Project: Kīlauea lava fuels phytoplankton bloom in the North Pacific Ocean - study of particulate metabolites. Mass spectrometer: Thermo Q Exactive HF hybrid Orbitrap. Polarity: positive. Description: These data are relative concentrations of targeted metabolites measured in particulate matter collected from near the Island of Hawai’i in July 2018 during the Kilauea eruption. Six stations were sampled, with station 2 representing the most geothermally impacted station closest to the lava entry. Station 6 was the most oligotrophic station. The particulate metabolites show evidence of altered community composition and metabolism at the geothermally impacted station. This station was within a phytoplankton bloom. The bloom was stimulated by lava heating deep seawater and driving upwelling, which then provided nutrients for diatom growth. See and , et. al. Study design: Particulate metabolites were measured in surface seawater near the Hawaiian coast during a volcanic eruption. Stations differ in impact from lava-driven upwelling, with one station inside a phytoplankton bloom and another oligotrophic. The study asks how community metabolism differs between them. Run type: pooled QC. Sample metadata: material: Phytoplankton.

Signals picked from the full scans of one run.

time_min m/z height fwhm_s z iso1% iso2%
0.90 200.0404 1.7e5 2 - - -
0.90 270.1813 1.7e5 2 - - -
0.90 116.0529 1.7e5 3 - - -
0.90 204.1595 1.6e5 2 - - -
0.90 184.9798 1.6e5 2 - - -
0.90 223.0563 1.6e5 2 - - -
0.90 233.1496 1.4e5 2 - - -
0.90 228.0353 1.2e5 2 - - -
0.90 650.3062 1.1e5 2 - - -
0.90 131.0385 1.1e5 1 - - -
0.90 259.9912 1.0e5 2 - - -
0.90 246.0109 1.0e5 2 - - -
0.90 187.0088 1.0e5 2 - - -
0.90 284.0224 1.0e5 2 - - -
0.90 321.9820 1.0e5 2 - - -
0.90 253.1105 9.9e4 1 - - -
0.90 205.0194 9.8e4 2 - - -
0.90 229.0791 9.8e4 1 - - -
0.90 300.0000 9.0e4 1 - - -
0.90 228.9934 8.9e4 2 - - -
0.90 230.1387 8.5e4 2 - - -
0.90 197.0271 7.8e4 1 - - -
0.91 198.0075 2.2e5 2 - - -
0.91 220.0430 1.6e5 2 - - -
0.91 186.0986 1.5e5 2 - - -
0.91 246.1449 9.2e4 3 - - -
0.91 153.0537 7.3e5 2 - - -
0.91 190.0126 4.8e5 2 - - -
0.91 196.1544 4.2e5 2 - - -
0.91 153.0407 4.0e5 2 - - -
0.91 196.0207 3.2e5 2 - - -
0.91 168.1231 3.2e5 2 - - -
0.91 212.1394 2.7e5 2 - - -
0.91 135.0302 2.5e5 2 - - -
0.91 325.0882 2.3e5 1 - - -
0.91 197.1147 2.1e5 2 - - -
0.91 97.0653 1.7e5 78 - - -
0.91 110.5220 1.4e5 3 - - -
0.91 195.1128 1.3e5 2 - - -
0.91 110.0352 1.2e5 1 - - -
0.91 239.0337 1.1e5 6 - - -
0.91 236.0092 1.0e5 2 - - -
0.91 185.1537 8.2e4 33 - - -
0.91 175.0358 8.0e4 1 - - -
0.91 167.5485 7.1e4 2 - - -
0.91 160.0227 6.7e4 6 - - -
0.92 187.0578 2.1e5 2 - - -
0.92 260.1606 1.8e5 2 - - -
0.92 288.2031 1.6e5 3 - - -
0.92 250.1109 1.6e5 3 - - -
0.92 113.0349 1.3e5 2 - - -
0.92 278.0371 1.2e5 2 - - -
0.92 241.1547 9.9e4 3 - - -
0.92 216.0940 9.3e4 10 - - -
0.92 184.0969 7.2e4 2 - - -
0.92 114.0553 5.7e4 3 - - -
0.93 212.0530 1.9e5 2 - - -
0.93 157.0472 8.5e4 10 - - -
0.93 172.1697 8.3e4 1 - - -
0.93 180.5743 8.0e4 3 - - -
0.93 128.0708 6.8e4 18 - - -
0.93 174.8707 4.4e4 4 - - -
0.93 96.0030 4.2e4 6 - - -
0.93 208.1003 1.7e5 2 - - -
0.93 190.0711 1.4e5 2 - - -
0.93 199.1693 7.7e4 74 - - -
0.93 194.0594 5.9e4 15 - - -
0.93 281.9200 4.9e4 9 - - -
0.94 233.0997 2.4e5 2 - - -
0.94 195.9588 1.6e5 49 - - -
0.94 125.0446 6.5e4 13 - - -
0.94 114.4977 4.9e4 8 - - -
0.94 192.8454 4.8e4 5 - - -
0.94 191.9267 4.6e4 7 - - -
0.94 176.8678 4.1e4 3 - - -
0.94 155.1067 9.8e4 66 - - -
0.94 162.0023 6.8e4 10 - - -
0.94 352.8448 6.5e4 8 - - -
0.94 198.1490 6.2e4 3 - - -
0.94 217.9891 6.1e4 18 - - -
0.94 160.0226 6.0e4 1 - - -
0.94 282.8349 5.3e4 4 - - -
0.94 135.0442 4.9e4 6 - - -
0.94 223.0056 4.4e4 4 - - -
0.94 270.8692 3.9e4 2 - - -
0.95 218.9747 5.1e5 73 - - -
0.95 416.1779 3.8e5 2 - - -
0.95 414.1623 2.0e5 2 - - -
0.95 450.1391 1.7e5 2 - - -
0.95 221.1398 1.2e5 3 - - -
0.95 438.1600 8.4e4 1 - - -
0.95 147.9897 6.7e4 142 - - -
0.95 494.0887 6.5e4 2 - - -
0.95 496.0866 6.3e4 1 - - -
0.95 272.9616 5.6e4 12 - - -
0.95 193.0677 5.3e4 2 - - -
0.95 257.8888 4.9e4 6 - - -
0.95 135.1169 4.8e4 42 - - -
0.95 303.9020 4.7e4 8 - - -
0.95 128.1072 4.7e4 4 - - -
